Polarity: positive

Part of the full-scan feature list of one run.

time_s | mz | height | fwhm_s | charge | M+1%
106 | 255.942 | 8.4e3 | 2 | - | -
106 | 137.045 | 3.6e4 | 4 | - | -
106 | 160.987 | 1.6e4 | 52 | - | -
107 | 188.066 | 5.5e4 | 3 | 1 | 7
107 | 134.117 | 1.3e4 | 9 | 1 | 8
107 | 255.945 | 8.4e3 | 7 | - | -
109 | 158.960 | 7.7e3 | 6 | - | -
109 | 185.023 | 7.2e3 | 16 | - | -
109 | 297.106 | 6.4e3 | 3 | - | -
109 | 412.254 | 6.2e3 | 3 | 1 | 30
109 | 285.667 | 5.4e3 | 3 | - | -
110 | 192.066 | 2.4e4 | 3 | 1 | 11
110 | 146.060 | 1.3e4 | 3 | - | -
110 | 209.090 | 1.2e4 | 3 | - | -
110 | 246.206 | 8.0e3 | 2 | - | -
110 | 136.074 | 6.5e3 | 2 | - | -
110 | 272.933 | 5.5e3 | 9 | - | -
111 | 299.153 | 1.1e4 | 2 | 1 | 20
111 | 167.012 | 8.9e3 | 52 | - | -
111 | 351.163 | 8.6e3 | 2 | - | -
112 | 346.033 | 3.0e4 | 2 | - | -
112 | 542.067 | 2.4e4 | 2 | 1 | 16
112 | 630.082 | 2.2e4 | 2 | 1 | 19
112 | 355.039 | 2.2e4 | 2 | - | -
112 | 327.057 | 2.0e4 | 3 | - | -
112 | 136.062 | 1.7e4 | 2 | - | -
112 | 653.108 | 1.6e4 | 2 | - | -
112 | 334.519 | 1.2e4 | 2 | - | -
112 | 668.029 | 8.4e3 | 2 | - | -
112 | 338.049 | 8.2e3 | 2 | 2 | 26
112 | 278.071 | 7.3e3 | 1 | - | -
112 | 397.014 | 5.2e3 | 2 | 2 | 35
113 | 112.050 | 2.2e4 | 3 | - | -
113 | 388.010 | 6.5e3 | 2 | 2 | 34
113 | 152.056 | 3.7e4 | 2 | - | -
113 | 153.041 | 2.4e4 | 2 | - | -
113 | 354.030 | 1.9e4 | 2 | 2 | 24
113 | 307.064 | 1.1e4 | 2 | - | -
113 | 550.117 | 8.0e3 | 2 | - | -
113 | 556.003 | 7.0e3 | 2 | - | -
113 | 346.533 | 5.8e3 | 3 | - | -
113 | 518.055 | 5.8e3 | 2 | - | -
113 | 335.057 | 5.7e3 | 2 | 2 | 30
113 | 669.104 | 1.9e4 | 2 | 1 | 22
113 | 479.580 | 1.6e4 | 2 | - | -
113 | 310.175 | 9.8e3 | 8 | 1 | 18
114 | 498.553 | 9.5e3 | 2 | 2 | 41
114 | 636.759 | 5.6e3 | 3 | - | -
114 | 263.068 | 1.6e4 | 3 | 1 | 12
114 | 120.336 | 6.1e4 | 2 | - | -
114 | 369.110 | 5.2e4 | 2 | 1 | 16
114 | 149.059 | 4.1e4 | 3 | 1 | 9
114 | 119.071 | 2.3e4 | 2 | - | -
114 | 131.049 | 1.9e4 | 2 | 1 | 11
114 | 93.069 | 1.8e4 | 3 | 1 | 10
114 | 572.137 | 1.6e4 | 2 | - | -
114 | 77.038 | 1.6e4 | 2 | - | -
114 | 302.001 | 1.3e4 | 3 | - | -
114 | 333.990 | 1.1e4 | 3 | - | -
114 | 654.095 | 1.1e4 | 2 | 1 | 23
114 | 391.092 | 8.5e3 | 2 | - | -
114 | 117.057 | 8.4e3 | 2 | - | -
114 | 453.063 | 8.2e3 | 2 | - | -
114 | 534.192 | 8.1e3 | 2 | - | -
114 | 245.058 | 7.5e3 | 3 | - | -
114 | 102.046 | 3.4e4 | 2 | - | -
114 | 91.054 | 3.0e4 | 3 | 1 | 7
114 | 267.029 | 1.7e4 | 3 | - | -
114 | 204.032 | 1.4e4 | 2 | 1 | 10
114 | 188.065 | 1.2e4 | 3 | 1 | 11
114 | 234.059 | 1.1e4 | 3 | - | -
114 | 247.128 | 8.4e3 | 3 | - | -
114 | 251.045 | 7.0e3 | 3 | - | -
115 | 550.117 | 9.5e3 | 2 | 1 | 19
115 | 281.113 | 5.6e3 | 3 | - | -
115 | 589.136 | 1.4e4 | 2 | 1 | 21
115 | 279.092 | 8.8e3 | 34 | 1 | 20
115 | 439.596 | 7.7e3 | 2 | - | -
116 | 306.050 | 1.6e4 | 2 | - | -
116 | 573.146 | 1.4e4 | 2 | 1 | 20
116 | 462.100 | 1.0e4 | 2 | 1 | 17
116 | 314.048 | 6.6e3 | 1 | - | -
116 | 476.037 | 5.1e3 | 2 | - | -
116 | 336.068 | 3.4e4 | 2 | 1 | 12
116 | 367.147 | 3.4e4 | 3 | 1 | 16
116 | 617.202 | 2.2e4 | 1 | 1 | 24
116 | 244.165 | 1.0e4 | 2 | - | -
116 | 357.247 | 6.6e3 | 3 | - | -
117 | 483.272 | 7.9e3 | 2 | 2 | 53
117 | 472.281 | 5.9e3 | 2 | 2 | 52
117 | 218.151 | 5.9e3 | 2 | - | -
118 | 240.102 | 1.7e4 | 2 | - | -
118 | 262.083 | 7.2e3 | 2 | - | -
118 | 250.093 | 3.6e4 | 2 | 1 | 10
118 | 136.062 | 1.5e4 | 3 | - | -
118 | 342.165 | 1.2e4 | 2 | 1 | 19
118 | 574.127 | 2.1e4 | 2 | - | -
118 | 306.542 | 8.9e3 | 1 | 2 | 28
119 | 310.129 | 8.2e3 | 3 | - | -
119 | 305.085 | 2.3e4 | 2 | 1 | 12
119 | 408.222 | 9.3e3 | 2 | - | -
119 | 282.119 | 6.0e3 | 2 | - | -
119 | 509.218 | 1.3e4 | 2 | 2 | 42
119 | 265.080 | 1.2e4 | 2 | - | -
119 | 137.045 | 6.5e3 | 2 | - | -
120 | 203.033 | 5.1e3 | 24 | - | -
120 | 546.805 | 6.3e3 | 2 | - | -
121 | 381.701 | 7.3e3 | 2 | - | -
121 | 365.541 | 6.8e3 | 2 | - | -
121 | 218.974 | 5.1e3 | 22 | - | -
121 | 88.952 | 2.8e4 | 1 | - | -
121 | 316.053 | 2.8e4 | 1 | 1 | 13
121 | 198.940 | 1.9e4 | 1 | - | -
121 | 194.153 | 1.3e4 | 7 | - | -
121 | 188.918 | 1.3e4 | 2 | - | -
121 | 88.022 | 1.2e4 | 2 | - | -
121 | 77.038 | 1.2e4 | 1 | - | -
121 | 231.907 | 9.7e3 | 7 | - | -
121 | 280.097 | 9.7e3 | 1 | - | -
121 | 100.111 | 9.7e3 | 2 | - | -
121 | 343.199 | 5.6e3 | 1 | - | -
122 | 427.224 | 3.2e4 | 2 | 2 | 42
122 | 315.678 | 2.0e4 | 2 | 2 | 35
122 | 326.143 | 8.2e3 | 2 | - | -
122 | 430.229 | 5.6e3 | 2 | - | -
122 | 348.103 | 6.5e3 | 2 | - | -
122 | 407.687 | 5.1e3 | 2 | - | -
123 | 247.128 | 9.9e3 | 2 | - | -
123 | 255.598 | 5.6e3 | 3 | - | -
123 | 472.239 | 2.0e4 | 2 | 1 | 22
123 | 137.045 | 5.4e3 | 1 | - | -
124 | 358.694 | 9.8e3 | 2 | 2 | 47
124 | 311.124 | 6.7e3 | 3 | - | -
124 | 295.130 | 1.4e4 | 1 | 1 | 15
124 | 360.201 | 7.5e3 | 2 | 3 | 73
124 | 202.014 | 5.4e3 | 112 | - | -
125 | 118.122 | 6.7e3 | 21 | - | -
125 | 218.151 | 6.5e3 | 7 | - | -
125 | 257.979 | 6.4e3 | 3 | - | -
125 | 272.936 | 6.2e3 | 5 | - | -
125 | 427.140 | 1.5e4 | 2 | 1 | 25
127 | 219.108 | 5.5e3 | 3 | - | -
127 | 138.541 | 5.5e3 | 2 | - | -
127 | 220.117 | 4.1e4 | 2 | - | -
127 | 217.255 | 3.4e4 | 2 | - | -
127 | 258.064 | 1.6e4 | 1 | - | -
127 | 242.100 | 1.2e4 | 2 | - | -
127 | 195.122 | 1.2e4 | 2 | - | -
127 | 233.077 | 8.7e3 | 2 | - | -
127 | 129.537 | 5.7e3 | 2 | - | -
127 | 150.049 | 5.2e3 | 2 | - | -
128 | 334.111 | 1.6e4 | 2 | 1 | 16
128 | 252.074 | 1.3e4 | 2 | - | -
128 | 180.088 | 8.6e3 | 2 | - | -
129 | 424.195 | 8.0e3 | 3 | 2 | 45
129 | 229.118 | 5.3e3 | 2 | - | -
129 | 247.128 | 3.4e4 | 2 | 1 | 11
129 | 347.850 | 1.2e4 | 2 | 3 | 63
129 | 201.123 | 8.7e3 | 2 | 1 | 10
129 | 521.269 | 7.7e3 | 2 | 2 | 63
129 | 236.070 | 7.5e3 | 2 | - | -
129 | 406.199 | 7.3e3 | 2 | - | -
129 | 272.933 | 6.8e3 | 3 | - | -
129 | 450.262 | 5.9e3 | 2 | 2 | 48
129 | 407.213 | 5.5e3 | 1 | - | -
129 | 461.249 | 5.2e3 | 2 | - | -
129 | 360.498 | 5.0e3 | 2 | - | -
129 | 344.687 | 5.2e3 | 2 | - | -
130 | 128.019 | 1.4e4 | 113 | - | -
130 | 154.990 | 6.6e3 | 157 | - | -
130 | 70.013 | 5.4e3 | 89 | - | -
130 | 236.073 | 7.0e3 | 2 | - | -
130 | 506.459 | 7.1e3 | 2 | - | -
130 | 390.209 | 5.1e3 | 4 | 3 | 47
131 | 315.042 | 1.3e4 | 2 | - | -
131 | 275.104 | 7.3e3 | 1 | - | -
131 | 317.043 | 7.0e3 | 2 | - | -
131 | 243.133 | 6.5e3 | 3 | - | -
131 | 257.975 | 6.1e3 | 5 | - | -
131 | 134.117 | 5.3e3 | 125 | - | -
131 | 268.170 | 1.9e4 | 2 | - | -
131 | 408.884 | 1.4e4 | 2 | 3 | 64
131 | 139.018 | 9.4e3 | 121 | - | -
132 | 289.153 | 6.2e3 | 1 | - | -
132 | 207.109 | 1.3e4 | 2 | 1 | 9
132 | 273.955 | 8.2e3 | 4 | - | -
132 | 236.070 | 7.0e3 | 4 | - | -
132 | 231.907 | 5.3e3 | 9 | - | -
133 | 334.158 | 1.5e4 | 2 | 1 | 23
133 | 233.155 | 1.7e4 | 2 | - | -
133 | 337.130 | 8.4e3 | 2 | - | -
133 | 254.135 | 5.4e3 | 2 | - | -
133 | 417.244 | 5.8e4 | 2 | 1 | 17
133 | 334.162 | 1.6e4 | 3 | - | -
133 | 446.258 | 9.4e3 | 2 | 1 | 29
133 | 402.189 | 5.3e3 | 2 | 2 | 40
134 | 213.159 | 5.3e3 | 2 | - | -
134 | 517.260 | 2.9e4 | 2 | 1 | 24
134 | 384.184 | 2.1e4 | 2 | 2 | 43
134 | 729.411 | 1.4e4 | 2 | 1 | 34
134 | 256.459 | 1.0e4 | 2 | 3 | 46
134 | 630.344 | 9.9e3 | 2 | 1 | 31
134 | 430.704 | 9.1e3 | 2 | - | -
134 | 472.757 | 8.4e3 | 2 | 1 | 15
134 | 356.205 | 8.3e3 | 2 | 2 | 37
134 | 302.195 | 4.4e4 | 2 | 1 | 15
134 | 485.360 | 1.4e4 | 2 | 1 | 30
135 | 621.762 | 1.2e4 | 2 | 2 | 53
135 | 243.181 | 5.7e3 | 2 | - | -
135 | 588.789 | 5.4e3 | 2 | 2 | 55
135 | 185.022 | 1.2e4 | 23 | - | -
135 | 226.040 | 7.5e3 | 2 | - | -
136 | 391.230 | 2.6e4 | 2 | 3 | 63
136 | 266.648 | 8.0e3 | 2 | - | -
136 | 229.152 | 1.3e4 | 3 | - | -
136 | 296.135 | 9.3e3 | 2 | - | -
136 | 476.757 | 1.4e4 | 2 | 2 | 52
136 | 318.176 | 1.2e4 | 2 | 3 | 47
136 | 236.073 | 6.3e3 | 3 | - | -
137 | 218.151 | 6.8e3 | 14 | - | -
137 | 157.083 | 7.7e3 | 2 | - | -
137 | 181.071 | 7.7e3 | 2 | - | -
137 | 500.922 | 6.3e3 | 3 | 3 | 71
138 | 340.685 | 1.2e4 | 3 | - | -
138 | 446.262 | 7.6e3 | 5 | 1 | 25
138 | 231.907 | 6.1e3 | 3 | - | -
138 | 142.976 | 2.7e4 | 24 | - | -
138 | 239.149 | 2.1e4 | 1 | - | -
138 | 277.103 | 7.5e3 | 2 | - | -
138 | 236.070 | 5.6e3 | 4 | - | -
138 | 298.097 | 3.0e4 | 2 | 1 | 12
138 | 136.061 | 9.8e3 | 3 | - | -
138 | 341.185 | 8.5e3 | 3 | 1 | 19
138 | 375.187 | 8.5e3 | 2 | - | -
138 | 230.138 | 5.1e3 | 3 | - | -
139 | 272.936 | 6.4e3 | 2 | - | -
139 | 231.904 | 5.1e3 | 2 | - | -
140 | 229.155 | 1.7e4 | 3 | - | -
140 | 346.221 | 1.2e4 | 2 | - | -
140 | 348.176 | 1.0e4 | 2 | 1 | 20
140 | 276.181 | 5.4e3 | 2 | - | -
140 | 485.355 | 4.8e4 | 2 | 1 | 28
140 | 243.184 | 2.6e4 | 2 | - | -
140 | 148.111 | 1.1e4 | 2 | 1 | 13
140 | 159.092 | 5.0e4 | 2 | - | -
140 | 143.073 | 4.6e4 | 1 | - | -
140 | 188.318 | 4.5e4 | 2 | - | -
140 | 117.057 | 4.1e4 | 2 | - | -
140 | 132.081 | 4.0e4 | 2 | 1 | 12
140 | 115.055 | 3.6e4 | 2 | - | -
140 | 289.049 | 2.9e4 | 2 | 1 | 15
140 | 227.078 | 2.8e4 | 2 | 1 | 12
140 | 130.064 | 2.2e4 | 2 | 1 | 12
140 | 142.065 | 2.2e4 | 2 | - | -
140 | 622.328 | 1.4e4 | 2 | - | -
140 | 243.044 | 1.3e4 | 2 | - | -
140 | 306.039 | 1.2e4 | 2 | - | -
140 | 160.075 | 1.1e4 | 2 | - | -
140 | 447.132 | 1.1e4 | 2 | - | -
140 | 622.573 | 9.4e3 | 3 | - | -
140 | 178.134 | 8.9e3 | 2 | - | -
140 | 373.000 | 7.9e3 | 3 | 1 | 21
140 | 91.054 | 6.2e3 | 2 | - | -
140 | 341.011 | 5.8e3 | 2 | - | -
140 | 302.078 | 5.2e3 | 2 | - | -
141 | 261.143 | 1.1e4 | 2 | - | -
141 | 622.072 | 9.9e3 | 3 | 2 | 99
141 | 498.068 | 7.5e3 | 1 | - | -
141 | 497.866 | 6.2e3 | 3 | - | -
141 | 590.312 | 1.2e4 | 3 | - | -
141 | 708.356 | 1.0e4 | 3 | - | -
141 | 416.244 | 9.3e3 | 2 | 2 | 42
141 | 590.061 | 8.1e3 | 2 | - | -
141 | 366.185 | 7.0e3 | 2 | 3 | 51
142 | 708.109 | 7.9e3 | 3 | 2 | 98
142 | 567.090 | 7.7e3 | 3 | - | -
142 | 566.689 | 6.4e3 | 2 | - | -
142 | 566.886 | 9.5e3 | 3 | - | -
142 | 386.628 | 2.4e4 | 2 | 2 | 34
142 | 734.300 | 2.2e4 | 2 | 1 | 29
143 | 577.261 | 9.5e3 | 2 | - | -
143 | 441.331 | 9.3e3 | 2 | 1 | 28
143 | 221.169 | 7.1e3 | 2 | - | -
143 | 475.504 | 9.5e3 | 3 | - | -
143 | 298.040 | 6.1e3 | 17 | - | -
143 | 633.330 | 6.1e3 | 2 | 3 | 94
143 | 281.113 | 1.4e4 | 2 | - | -
143 | 475.250 | 9.8e3 | 3 | 2 | 49
143 | 257.975 | 5.8e3 | 3 | - | -
143 | 534.291 | 1.3e4 | 2 | - | -
143 | 400.972 | 1.0e4 | 2 | 2 | 35
143 | 401.224 | 6.8e3 | 2 | - | -
143 | 682.036 | 5.7e3 | 2 | 3 | 129
144 | 437.261 | 3.2e4 | 2 | 2 | 42
144 | 692.042 | 7.2e3 | 2 | 3 | 105
144 | 488.729 | 5.2e3 | 3 | 2 | 64
145 | 261.143 | 3.8e4 | 1 | - | -
145 | 590.301 | 5.6e3 | 3 | - | -
145 | 442.557 | 2.8e4 | 2 | 3 | 75
145 | 390.184 | 6.1e3 | 2 | - | -
145 | 718.301 | 5.5e3 | 3 | 1 | 46
146 | 547.622 | 8.0e3 | 3 | - | -
146 | 378.630 | 6.5e3 | 2 | - | -
146 | 362.192 | 6.0e3 | 2 | - | -
146 | 283.175 | 3.6e4 | 2 | 1 | 22
146 | 321.130 | 6.8e3 | 2 | - | -
146 | 475.912 | 5.9e3 | 2 | 3 | 87
147 | 686.316 | 1.4e4 | 2 | - | -
147 | 362.635 | 1.0e4 | 2 | - | -
147 | 155.155 | 2.6e4 | 2 | 1 | 11
147 | 504.934 | 5.6e3 | 2 | 3 | 104
147 | 316.210 | 2.0e4 | 2 | - | -
148 | 118.122 | 6.3e3 | 7 | - | -
148 | 651.805 | 5.6e3 | 2 | 2 | 72
148 | 434.874 | 9.2e3 | 2 | 3 | 74
148 | 547.952 | 9.0e3 | 2 | 3 | 84
148 | 319.133 | 5.9e3 | 2 | - | -
148 | 470.721 | 5.1e3 | 2 | - | -
149 | 461.251 | 7.5e3 | 2 | 3 | 71
149 | 471.534 | 5.1e3 | 3 | - | -
149 | 459.223 | 5.1e3 | 2 | - | -
149 | 458.890 | 1.3e4 | 2 | - | -
149 | 687.321 | 7.3e3 | 4 | 2 | 66
149 | 257.979 | 5.8e3 | 2 | - | -
149 | 477.561 | 1.7e4 | 2 | 3 | 72
149 | 301.119 | 9.1e3 | 3 | 1 | 15
149 | 218.151 | 6.6e3 | 60 | - | -
149 | 424.895 | 5.6e3 | 2 | - | -
149 | 384.771 | 9.4e3 | 2 | 2 | 44
150 | 520.241 | 1.8e4 | 2 | 3 | 77
150 | 174.021 | 1.5e4 | 2 | - | -
150 | 760.879 | 1.3e4 | 3 | 2 | 80
150 | 505.263 | 5.4e3 | 3 | 3 | 77
150 | 268.660 | 6.3e3 | 1 | - | -
150 | 779.854 | 6.2e3 | 3 | 2 | 71
150 | 465.234 | 7.2e3 | 2 | - | -
151 | 269.126 | 1.6e4 | 2 | - | -
151 | 344.178 | 5.3e3 | 2 | - | -
151 | 213.984 | 4.4e4 | 2 | - | -
151 | 241.981 | 3.8e4 | 2 | - | -
151 | 198.940 | 2.2e4 | 1 | - | -
151 | 285.101 | 1.3e4 | 1 | - | -
151 | 273.955 | 1.2e4 | 1 | - | -
151 | 280.099 | 1.1e4 | 2 | - | -
151 | 151.035 | 9.4e3 | 63 | - | -
151 | 120.080 | 8.0e3 | 3 | - | -
151 | 167.013 | 1.7e4 | 122 | - | -
151 | 585.372 | 1.2e4 | 2 | - | -
151 | 257.975 | 5.6e3 | 8 | - | -
151 | 364.183 | 5.5e3 | 3 | - | -
152 | 402.162 | 8.1e3 | 2 | 2 | 42
152 | 402.410 | 5.7e3 | 2 | - | -
152 | 176.554 | 5.1e3 | 99 | - | -
152 | 765.370 | 4.3e4 | 2 | 2 | 76
152 | 523.233 | 4.0e4 | 2 | 3 | 71
152 | 392.679 | 3.5e4 | 2 | - | -
152 | 392.928 | 2.9e4 | 2 | - | -
152 | 517.908 | 1.0e4 | 2 | 3 | 93
152 | 535.882 | 9.9e3 | 1 | 3 | 75
152 | 490.211 | 6.0e3 | 2 | - | -
152 | 784.841 | 6.0e3 | 1 | - | -
152 | 488.282 | 5.6e3 | 3 | - | -
152 | 776.356 | 5.2e3 | 2 | 2 | 72
152 | 295.128 | 1.3e4 | 2 | - | -
152 | 594.806 | 9.0e3 | 2 | 2 | 70
152 | 195.088 | 5.3e3 | 2 | - | -
153 | 396.874 | 3.9e4 | 2 | 3 | 57
153 | 263.138 | 6.2e3 | 3 | - | -
153 | 560.259 | 6.0e3 | 3 | 3 | 102
153 | 409.522 | 5.7e3 | 2 | - | -
153 | 820.901 | 5.4e3 | 2 | 1 | 41
153 | 130.159 | 1.0e4 | 3 | - | -
153 | 397.544 | 7.8e3 | 3 | - | -
153 | 167.549 | 5.2e3 | 115 | - | -
154 | 327.202 | 4.4e4 | 2 | 1 | 14
154 | 344.227 | 3.0e4 | 2 | - | -
154 | 481.224 | 1.1e4 | 2 | 2 | 42
154 | 365.157 | 7.6e3 | 2 | - | -
154 | 118.122 | 5.9e3 | 5 | - | -
154 | 519.244 | 5.4e3 | 3 | 2 | 53
154 | 547.760 | 1.6e4 | 2 | 2 | 51
154 | 378.158 | 7.2e3 | 2 | 3 | 51
155 | 255.944 | 1.4e4 | 69 | - | -
155 | 463.908 | 1.1e4 | 2 | 3 | 79
155 | 372.219 | 6.0e3 | 3 | 2 | 49
155 | 236.999 | 5.5e3 | 3 | - | -
155 | 358.200 | 1.3e4 | 2 | - | -
155 | 491.749 | 5.9e3 | 2 | 2 | 57
155 | 472.290 | 5.9e3 | 2 | 2 | 42
155 | 526.041 | 5.4e3 | 3 | 2 | 82
155 | 526.291 | 5.5e3 | 2 | - | -
156 | 246.170 | 2.4e4 | 2 | 1 | 13
156 | 583.279 | 1.9e4 | 2 | 2 | 53
156 | 401.835 | 5.6e3 | 3 | 3 | 75
156 | 828.586 | 3.2e4 | 3 | - | -
156 | 660.921 | 3.1e4 | 2 | - | -
156 | 770.736 | 3.0e4 | 3 | 3 | 74
156 | 710.506 | 3.0e4 | 2 | - | -
156 | 679.067 | 2.5e4 | 2 | - | -
156 | 660.628 | 2.4e4 | 2 | - | -
